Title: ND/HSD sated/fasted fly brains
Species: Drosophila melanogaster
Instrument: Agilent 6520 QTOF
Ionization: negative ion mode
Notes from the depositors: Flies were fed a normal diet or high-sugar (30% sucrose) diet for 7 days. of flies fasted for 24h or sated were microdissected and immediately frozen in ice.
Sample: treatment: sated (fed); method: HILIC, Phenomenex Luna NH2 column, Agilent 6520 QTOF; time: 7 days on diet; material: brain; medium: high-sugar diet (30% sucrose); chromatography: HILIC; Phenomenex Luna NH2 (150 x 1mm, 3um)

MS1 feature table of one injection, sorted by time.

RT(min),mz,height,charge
26.83,186.975,2.0e3,-
26.83,276.930,1.3e3,-
26.83,254.956,1.0e3,-
26.83,121.130,7.7e2,-
26.84,212.914,1.6e3,-
26.84,275.882,1.1e3,-
26.84,291.086,8.6e2,-
26.84,199.003,8.0e2,-
26.84,296.882,7.6e2,-
26.86,490.801,1.8e3,-
26.86,348.857,8.2e2,-
26.88,150.937,1.5e3,-
26.89,577.819,2.8e3,-
26.89,340.892,7.6e2,-
26.91,492.802,8.0e2,-
26.91,838.745,7.8e2,-
26.93,552.818,2.8e3,-
26.93,657.792,1.5e3,-
26.93,208.072,1.1e3,-
26.93,537.806,9.9e2,-
26.94,330.910,1.7e3,-
26.94,761.767,8.5e2,-
26.94,864.740,7.6e2,-
26.96,663.789,1.7e3,2
26.96,253.019,1.2e3,-
26.96,285.048,1.2e3,-
26.96,272.887,1.2e3,-
26.96,254.957,1.1e3,-
26.96,233.042,1.0e3,-
26.98,430.834,2.9e3,-
26.99,270.882,3.2e3,-
26.99,580.814,2.1e3,-
26.99,413.861,1.8e3,-
26.99,332.895,1.1e3,-
26.99,698.760,7.7e2,-
27.01,214.914,3.0e3,-
27.01,579.815,2.9e3,-
27.01,700.798,1.2e3,-
27.01,390.866,1.0e3,-
27.01,176.980,8.9e2,-
